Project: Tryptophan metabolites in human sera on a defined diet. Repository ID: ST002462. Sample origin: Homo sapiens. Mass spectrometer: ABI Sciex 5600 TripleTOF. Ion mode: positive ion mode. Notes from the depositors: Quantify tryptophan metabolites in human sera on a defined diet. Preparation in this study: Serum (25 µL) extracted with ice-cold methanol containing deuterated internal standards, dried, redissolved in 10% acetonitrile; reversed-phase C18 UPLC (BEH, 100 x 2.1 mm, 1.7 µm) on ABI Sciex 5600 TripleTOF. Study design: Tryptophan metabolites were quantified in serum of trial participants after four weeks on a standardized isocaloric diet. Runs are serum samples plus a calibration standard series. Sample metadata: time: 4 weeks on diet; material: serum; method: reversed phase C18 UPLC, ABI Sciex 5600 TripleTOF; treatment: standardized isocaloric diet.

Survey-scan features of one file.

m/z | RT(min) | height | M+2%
339.277 | 7.82 | 2.3e2 | -
235.121 | 7.82 | 1.7e2 | -
465.503 | 7.82 | 1.1e2 | -
100.083 | 7.82 | 1.0e2 | -
144.079 | 7.82 | 8.6e1 | -
235.157 | 7.82 | 7.7e1 | -
311.183 | 7.86 | 7.1e2 | -
271.185 | 7.86 | 6.9e2 | -
361.263 | 7.86 | 6.8e2 | -
277.250 | 7.86 | 4.5e2 | -
305.220 | 7.86 | 3.4e2 | -
279.192 | 7.86 | 3.3e2 | -
239.151 | 7.86 | 3.3e2 | -
279.154 | 7.86 | 3.0e2 | -
205.108 | 7.86 | 2.8e2 | -
207.121 | 7.86 | 2.6e2 | -
457.357 | 7.86 | 2.5e2 | -
201.133 | 7.86 | 2.5e2 | -
263.155 | 7.86 | 2.0e2 | -
370.400 | 7.86 | 2.0e2 | -
154.101 | 7.86 | 1.9e2 | -
138.992 | 7.86 | 1.9e2 | -
258.916 | 7.86 | 1.8e2 | -
110.970 | 7.86 | 1.8e2 | -
351.345 | 7.86 | 1.7e2 | -
249.214 | 7.86 | 1.7e2 | -
115.950 | 7.86 | 1.7e2 | -
129.079 | 7.86 | 1.6e2 | -
297.200 | 7.86 | 1.5e2 | -
90.954 | 7.86 | 1.4e2 | -
218.129 | 7.86 | 1.4e2 | -
384.347 | 7.86 | 1.4e2 | -
83.946 | 7.86 | 1.3e2 | -
373.146 | 7.86 | 1.2e2 | -
100.941 | 7.86 | 1.2e2 | -
155.018 | 7.86 | 1.2e2 | -
214.133 | 7.86 | 9.4e1 | -
147.127 | 7.86 | 9.3e1 | -
102.022 | 7.86 | 8.9e1 | -
303.921 | 7.86 | 8.4e1 | -
179.088 | 7.86 | 6.0e1 | -
121.112 | 7.90 | 6.6e2 | -
479.340 | 7.90 | 5.2e2 | -
391.330 | 7.90 | 5.2e2 | -
126.975 | 7.90 | 5.1e2 | -
313.181 | 7.90 | 3.6e2 | -
231.202 | 7.90 | 3.3e2 | -
166.103 | 7.90 | 3.2e2 | -
371.145 | 7.90 | 3.2e2 | -
327.181 | 7.90 | 2.6e2 | -
371.360 | 7.90 | 1.7e2 | -
120.092 | 7.90 | 1.5e2 | -
223.121 | 7.90 | 1.5e2 | -
381.325 | 7.90 | 1.1e2 | -
221.106 | 7.90 | 8.5e1 | -
155.097 | 7.90 | 7.8e1 | -
271.294 | 7.90 | 7.2e1 | -
98.969 | 7.94 | 7.5e2 | -
195.932 | 7.94 | 5.6e2 | -
352.355 | 7.94 | 4.7e2 | -
251.155 | 7.94 | 4.4e2 | -
279.127 | 7.94 | 4.2e2 | -
124.098 | 7.94 | 3.9e2 | -
236.193 | 7.94 | 3.8e2 | -
143.972 | 7.94 | 3.7e2 | -
313.258 | 7.94 | 3.6e2 | -
187.080 | 7.94 | 3.4e2 | -
99.976 | 7.94 | 3.1e2 | -
241.280 | 7.94 | 2.7e2 | -
144.115 | 7.94 | 2.1e2 | -
393.345 | 7.94 | 2.1e2 | -
191.957 | 7.94 | 2.0e2 | -
145.968 | 7.94 | 2.0e2 | -
181.103 | 7.94 | 1.9e2 | -
113.044 | 7.94 | 1.7e2 | -
235.194 | 7.94 | 1.6e2 | -
116.081 | 7.94 | 1.6e2 | -
87.949 | 7.94 | 1.6e2 | -
186.240 | 7.94 | 1.5e2 | -
172.011 | 7.94 | 1.5e2 | -
200.095 | 7.94 | 1.4e2 | -
130.098 | 7.94 | 1.3e2 | -
239.264 | 7.94 | 1.2e2 | -
195.141 | 7.94 | 1.2e2 | -
185.114 | 7.94 | 1.1e2 | -
160.979 | 7.94 | 1.1e2 | -
249.137 | 7.94 | 9.9e1 | -
147.058 | 7.94 | 6.8e1 | -
55.011 | 7.98 | 2.8e2 | -
108.971 | 7.98 | 5.7e1 | -
221.177 | 8.01 | 3.9e2 | -
413.315 | 8.01 | 3.4e2 | -
158.135 | 8.01 | 2.4e2 | -
234.009 | 8.01 | 1.9e2 | -
122.975 | 8.01 | 1.5e2 | -
287.182 | 8.01 | 1.4e2 | -
262.888 | 8.01 | 1.3e2 | -
309.241 | 8.01 | 9.7e1 | -
123.109 | 8.01 | 9.2e1 | -
110.018 | 8.01 | 8.7e1 | -
